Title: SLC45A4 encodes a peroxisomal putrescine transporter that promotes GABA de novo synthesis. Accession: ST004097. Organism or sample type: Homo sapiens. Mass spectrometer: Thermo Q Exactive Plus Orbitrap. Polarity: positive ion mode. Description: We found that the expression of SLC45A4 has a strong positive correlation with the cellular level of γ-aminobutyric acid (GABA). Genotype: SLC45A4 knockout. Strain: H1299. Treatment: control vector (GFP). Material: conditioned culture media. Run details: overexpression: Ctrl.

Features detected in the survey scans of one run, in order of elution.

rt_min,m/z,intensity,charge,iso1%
9.43,267.144,4.4e4,-,-
9.43,158.067,4.6e4,-,-
9.44,250.025,7.1e4,-,-
9.45,284.134,4.9e4,-,-
9.45,385.210,4.6e4,-,-
9.47,564.360,4.5e4,-,-
9.47,323.197,4.3e4,-,-
9.47,191.092,4.2e4,-,-
9.47,404.250,4.1e4,-,-
9.48,327.142,1.3e5,-,-
9.48,226.034,7.6e4,-,-
9.48,174.149,5.0e4,-,-
9.48,127.062,4.3e4,-,-
9.49,271.079,5.3e4,-,-
9.49,201.037,4.7e4,-,-
9.49,213.160,5.1e4,-,-
9.49,328.212,4.4e4,-,-
9.50,222.062,1.0e5,-,-
9.50,120.066,6.8e4,-,-
9.50,245.063,5.9e4,-,-
9.50,164.092,4.7e4,-,-
9.50,215.053,4.6e4,-,-
9.50,125.071,1.6e5,-,-
9.50,264.846,1.2e5,-,-
9.50,287.110,4.9e4,-,-
9.50,254.980,4.6e4,-,-
9.50,183.077,4.5e4,-,-
9.50,113.054,4.5e4,-,-
9.50,150.076,4.3e4,-,-
9.51,406.280,2.0e5,1,24
9.51,361.184,1.2e5,-,-
9.51,392.265,9.5e4,-,-
9.51,139.062,9.2e4,-,-
9.51,182.082,4.1e4,-,-
9.52,210.113,5.4e4,-,-
9.52,384.795,5.1e4,-,-
9.52,584.357,4.7e4,-,-
9.52,270.279,4.3e4,-,-
9.52,315.123,1.6e5,-,-
9.52,179.118,5.7e4,-,-
9.52,198.062,4.5e4,-,-
9.52,272.259,4.3e4,-,-
9.52,246.170,4.3e4,-,-
9.52,131.057,4.2e4,-,-
9.54,371.316,1.2e5,-,-
9.54,195.114,1.2e5,-,-
9.54,277.974,6.4e4,-,-
9.54,146.093,5.6e4,-,-
9.54,227.176,5.0e4,-,-
9.54,380.255,4.7e4,-,-
9.54,76.076,4.5e4,-,-
9.55,158.913,1.2e5,-,-
9.55,419.316,8.6e4,-,-
9.55,138.030,7.3e4,-,-
9.55,432.860,6.6e4,-,-
9.55,240.108,6.4e4,-,-
9.55,160.097,5.8e4,-,-
9.55,264.884,5.0e4,-,-
9.55,442.770,4.9e4,-,-
9.55,183.113,4.2e4,-,-
9.55,137.983,2.1e5,-,-
9.55,184.036,1.3e5,-,-
9.55,118.066,6.7e4,-,-
9.56,183.052,1.4e5,-,-
9.56,437.815,7.2e4,-,-
9.56,276.196,6.1e4,-,-
9.56,230.175,5.3e4,-,-
9.56,252.977,1.3e5,-,-
9.56,133.028,7.6e4,-,-
9.56,203.092,4.9e4,-,-
9.56,323.197,4.6e4,-,-
9.56,112.076,4.5e4,-,-
9.57,240.906,8.1e4,-,-
9.57,205.143,4.5e4,-,-
9.58,243.065,6.0e4,-,-
9.58,326.196,4.5e4,-,-
9.58,106.050,4.3e4,-,-
9.58,260.001,4.2e4,-,-
9.58,132.077,6.8e4,-,-
9.58,228.123,4.6e4,-,-
9.59,278.862,1.1e5,-,-
9.59,382.837,1.0e5,-,-
9.59,399.250,9.4e4,-,-
9.59,196.097,7.0e4,-,-
9.59,256.264,6.0e4,-,-
9.59,144.934,5.5e4,-,-
9.59,206.103,5.2e4,-,-
9.59,198.185,5.2e4,-,-
9.59,240.131,5.0e4,-,-
9.59,210.097,4.7e4,-,-
9.59,564.360,4.6e4,-,-
9.59,185.081,4.5e4,-,-
9.59,151.087,4.4e4,-,-
9.59,278.132,4.4e4,-,-
9.59,199.046,4.3e4,-,-
9.59,280.191,4.2e4,-,-
9.59,206.139,1.3e5,-,-
9.59,294.207,1.2e5,-,-
9.59,140.046,1.1e5,-,-
9.59,237.159,7.4e4,-,-
9.59,442.147,6.2e4,-,-
9.59,198.113,5.3e4,-,-
9.59,244.227,5.0e4,-,-
9.59,167.107,5.0e4,-,-
9.59,280.175,4.5e4,-,-
9.59,232.047,4.2e4,-,-
9.61,126.066,6.6e4,-,-
9.61,284.186,6.5e4,-,-
9.61,158.056,6.2e4,-,-
9.61,264.144,5.1e4,-,-
9.61,388.212,4.9e4,-,-
9.61,97.065,4.3e4,-,-
9.61,154.086,4.2e4,-,-
9.62,294.155,2.1e5,-,-
9.62,164.921,2.1e5,-,-
9.62,276.119,1.1e5,-,-
9.62,284.870,8.0e4,-,-
9.62,95.086,4.1e4,-,-
9.63,200.128,1.8e5,-,-
9.63,297.218,1.4e5,-,-
9.63,249.073,1.3e5,-,-
9.63,250.058,9.4e4,-,-
9.63,302.269,5.1e4,-,-
9.63,181.134,5.0e4,-,-
9.63,175.108,4.9e4,-,-
9.63,184.097,4.8e4,-,-
9.64,203.068,2.2e5,-,-
9.64,99.045,4.6e4,-,-
9.64,481.317,4.6e4,-,-
9.64,162.076,1.0e5,-,-
9.64,131.082,4.6e4,-,-
9.64,224.149,4.2e4,-,-
9.65,143.082,4.7e4,-,-
9.65,235.154,4.4e4,-,-
9.65,201.037,5.7e4,-,-
9.65,208.118,4.1e4,-,-
9.66,287.110,4.4e4,-,-
9.67,182.067,1.3e5,-,-
9.67,274.960,5.1e4,-,-
9.67,262.165,4.2e4,-,-
9.68,157.050,5.6e4,-,-
9.69,117.103,2.2e5,-,-
9.69,154.123,4.7e4,-,-
9.71,101.060,5.0e4,-,-
9.72,188.092,5.0e4,-,-
9.72,540.331,4.6e4,-,-
9.72,153.077,4.5e4,-,-
9.72,400.254,4.3e4,-,-
9.73,247.227,5.7e4,-,-
9.73,197.128,4.7e4,-,-
9.73,385.210,4.3e4,-,-
9.73,209.171,4.3e4,-,-
9.74,203.151,7.3e4,-,-
9.74,259.115,4.6e4,-,-
9.74,279.914,4.1e4,-,-
9.75,186.953,5.4e4,-,-
9.77,226.144,7.1e4,-,-
9.77,194.154,6.3e4,-,-
9.77,164.079,6.1e4,-,-
9.77,203.092,4.9e4,-,-
9.78,388.342,8.9e4,-,-
9.78,350.327,4.5e4,-,-
9.78,302.196,4.5e4,-,-
9.78,205.143,4.2e4,-,-
9.78,195.149,4.2e4,-,-
9.78,271.079,5.1e4,-,-
9.79,266.175,4.3e4,-,-
9.80,278.212,5.4e4,-,-
9.80,344.158,9.2e4,-,-
9.80,117.066,5.8e4,-,-
9.80,185.165,4.7e4,-,-
9.81,254.980,4.2e4,-,-
9.81,157.975,4.5e4,-,-
9.86,206.067,6.7e4,-,-
9.86,213.160,4.6e4,-,-
9.87,139.087,4.4e4,-,-
9.89,167.107,4.1e4,-,-
9.90,338.108,5.4e4,-,-
9.90,287.100,5.3e4,-,-
9.90,309.218,4.7e4,-,-
9.90,239.089,9.1e4,-,-
9.90,584.357,4.3e4,-,-
9.90,256.264,4.2e4,-,-
9.95,163.907,4.1e4,-,-
9.98,172.058,7.3e4,-,-
9.98,402.117,4.1e4,-,-
10.01,591.939,5.4e4,-,-
10.01,574.912,4.4e4,-,-
10.05,192.138,4.2e4,-,-
10.05,235.154,4.1e4,-,-
10.05,183.077,4.1e4,-,-
10.05,264.061,8.5e4,-,-
10.05,222.149,5.1e4,-,-
10.06,394.353,4.1e4,-,-
10.07,249.050,1.4e5,-,-
10.07,243.027,4.8e4,-,-
10.07,232.023,6.7e4,-,-
10.07,429.275,4.3e4,-,-
10.07,650.396,4.1e4,-,-
10.10,299.110,1.5e5,-,-
10.10,263.013,1.3e5,-,-
10.10,163.983,4.1e4,-,-
10.11,144.928,4.1e4,-,-
10.16,195.155,7.9e4,-,-
10.18,233.005,4.3e4,-,-
10.25,203.934,1.0e5,-,-
10.28,232.047,4.2e4,-,-
10.28,402.117,4.4e4,-,-
10.29,429.275,4.3e4,-,-
10.31,650.396,4.2e4,-,-
10.34,269.016,1.3e5,-,-
10.39,197.968,4.6e4,-,-
10.41,224.165,4.1e4,-,-
10.43,240.884,4.6e4,-,-
10.44,584.357,4.5e4,-,-
10.44,186.996,4.1e4,-,-
10.48,178.881,4.6e4,-,-
10.56,133.097,7.4e4,-,-
10.57,247.034,9.2e4,-,-
10.59,84.045,4.1e4,-,-
10.65,241.148,4.1e4,-,-
10.65,195.149,4.1e4,-,-
10.68,327.201,4.1e4,-,-
10.69,404.249,4.6e4,-,-
10.69,302.196,4.5e4,-,-
10.69,540.330,4.3e4,-,-
10.69,210.113,4.2e4,-,-
10.69,385.210,4.2e4,-,-
10.70,370.244,4.5e4,-,-
10.70,256.264,4.2e4,-,-
10.71,628.383,4.3e4,-,-
10.73,401.207,1.4e5,1,23
10.73,650.396,4.1e4,-,-
10.73,181.216,5.6e4,-,-
10.73,278.212,4.4e4,-,-
10.75,219.095,5.7e4,-,-
10.77,584.357,5.5e4,-,-
10.77,225.103,1.8e5,-,-
10.77,197.101,1.1e5,-,-
10.77,139.087,4.2e4,-,-
10.78,380.255,4.5e4,-,-
10.78,196.155,4.1e4,-,-
10.79,399.178,7.0e4,-,-
10.79,309.217,5.0e4,-,-
10.79,296.171,4.1e4,-,-
10.79,291.253,4.1e4,-,-
10.79,164.113,8.9e4,-,-
10.79,280.954,4.7e4,-,-
10.80,343.039,8.5e4,-,-
10.80,361.271,5.2e4,-,-
10.81,303.046,1.9e5,-,-
10.81,327.201,4.2e4,-,-
10.82,129.114,5.8e4,-,-
10.82,227.176,4.1e4,-,-
10.83,259.116,6.0e4,-,-
10.83,157.084,4.7e4,-,-
10.83,188.092,4.5e4,-,-
10.84,181.217,6.6e4,-,-
10.84,322.213,4.4e4,-,-
10.85,372.260,4.7e4,-,-
10.85,157.170,4.5e4,-,-
10.86,150.125,1.2e5,-,-
10.87,127.098,2.3e5,-,-
10.87,131.111,7.8e4,-,-
10.87,93.022,4.2e4,-,-
10.87,177.108,4.8e4,-,-
10.87,192.139,4.2e4,-,-
10.88,136.112,7.6e4,-,-
10.88,296.101,5.5e4,-,-
10.88,182.146,4.4e4,-,-
10.88,205.033,4.4e4,-,-
10.88,196.155,4.3e4,-,-
10.89,153.125,1.3e5,-,-
10.89,205.143,4.3e4,-,-
10.90,183.143,1.1e5,-,-
10.90,202.118,4.7e4,-,-
10.91,151.087,4.3e4,-,-
10.91,179.124,1.4e5,-,-
10.91,181.062,6.8e4,-,-
10.91,481.317,5.4e4,-,-
10.91,564.360,4.6e4,-,-
10.91,131.101,4.5e4,-,-
10.94,134.111,1.9e5,-,-
10.95,133.099,1.4e5,-,-
10.95,146.092,7.3e4,-,-
10.96,112.087,8.2e4,-,-
10.96,89.090,4.8e4,-,-
10.96,84.045,4.3e4,-,-
10.97,209.173,4.2e4,-,-
10.98,213.160,4.5e4,-,-
10.98,180.108,7.0e4,-,-
10.99,267.144,4.4e4,-,-
10.99,133.099,1.4e5,-,-
11.00,259.105,4.8e4,-,-
11.01,192.139,4.1e4,-,-
11.04,226.165,4.1e4,-,-
11.05,584.357,4.4e4,-,-
11.06,540.330,4.2e4,-,-
11.06,240.131,4.1e4,-,-
11.13,302.197,4.6e4,-,-
11.14,301.098,4.7e4,-,-
11.14,200.201,4.5e4,-,-
11.15,402.117,4.1e4,-,-
11.19,393.298,6.4e4,-,-
11.19,650.396,4.3e4,-,-
11.20,584.357,5.1e4,-,-
11.20,198.185,4.3e4,-,-
11.21,205.143,4.1e4,-,-
11.23,438.379,4.6e4,-,-
11.23,192.138,4.2e4,-,-
11.23,203.092,4.1e4,-,-
11.23,252.189,6.0e4,-,-
11.24,159.113,4.7e4,-,-
11.27,132.077,4.1e4,-,-
11.28,105.043,6.2e4,-,-
11.30,121.102,6.8e4,-,-
11.31,121.125,1.5e5,-,-
11.33,76.104,5.2e4,-,-
11.34,138.129,1.5e5,-,-
11.34,232.047,4.2e4,-,-
11.37,179.118,4.5e4,-,-
11.37,120.104,5.6e4,-,-
11.37,392.265,4.4e4,-,-
11.39,650.396,4.7e4,-,-
11.39,186.996,4.3e4,-,-
11.39,503.330,4.1e4,-,-
11.44,140.141,5.8e4,-,-
11.44,205.033,4.7e4,-,-
11.45,540.330,4.3e4,-,-
11.46,107.967,6.7e4,-,-
11.49,262.113,4.3e4,-,-
11.50,160.062,6.0e4,-,-
11.51,99.045,4.2e4,-,-
11.53,540.330,5.1e4,-,-
11.53,150.113,4.1e4,-,-
11.54,350.327,4.5e4,-,-
11.54,481.317,4.4e4,-,-
11.54,584.357,4.7e4,-,-
11.55,185.165,4.6e4,-,-
11.58,84.081,2.3e5,-,-
11.59,163.983,4.4e4,-,-
11.59,210.113,4.3e4,-,-
11.60,191.077,5.0e4,-,-
11.62,148.116,6.8e4,-,-
11.70,99.092,5.5e4,-,-
11.71,102.092,1.9e5,-,-
11.75,205.143,4.4e4,-,-
11.75,327.201,4.2e4,-,-
11.76,196.155,4.1e4,-,-
11.77,209.173,4.1e4,-,-
11.78,335.182,7.2e4,-,-
11.79,584.357,4.2e4,-,-
11.81,402.212,4.1e4,-,-
11.90,259.105,4.2e4,-,-
11.96,278.212,4.5e4,-,-
11.98,302.196,4.2e4,-,-
12.08,230.917,4.4e4,-,-
12.08,402.117,4.2e4,-,-
12.08,207.018,7.9e4,-,-
12.08,270.279,4.1e4,-,-
12.09,337.899,6.4e4,-,-
12.10,254.005,1.7e5,-,-
12.10,650.396,4.5e4,-,-
12.11,216.980,4.8e4,-,-
12.12,404.249,4.5e4,-,-
12.23,253.045,5.2e4,-,-
12.23,188.092,4.4e4,-,-
12.24,182.978,2.1e5,-,-
12.25,296.171,4.1e4,-,-
12.25,230.989,1.1e5,-,-
12.25,233.005,4.2e4,-,-
12.26,323.197,4.3e4,-,-
12.30,197.968,5.3e4,-,-
12.42,503.330,4.5e4,-,-
12.47,215.125,8.4e4,-,-
12.47,628.383,4.9e4,-,-
12.47,371.252,4.2e4,-,-
12.49,650.396,5.9e4,-,-
12.54,258.103,4.1e4,-,-
12.54,628.383,4.1e4,-,-
12.54,451.288,4.8e4,-,-
12.54,157.084,4.5e4,-,-
12.56,395.239,4.5e4,-,-
12.56,284.185,4.3e4,-,-
12.56,371.252,4.1e4,-,-
12.57,540.330,5.5e4,-,-
12.57,429.275,4.9e4,-,-
12.57,198.113,4.4e4,-,-
12.58,584.357,5.1e4,-,-
12.61,156.949,7.1e4,-,-
12.61,323.197,4.3e4,-,-
12.62,503.330,4.6e4,-,-
12.62,473.302,4.2e4,-,-
12.64,111.017,4.7e4,-,-
12.64,205.033,5.1e4,-,-
12.66,141.102,4.4e4,-,-
12.68,163.907,4.4e4,-,-
12.68,446.260,4.2e4,-,-
12.69,245.099,4.2e4,-,-
12.70,146.165,6.2e4,-,-
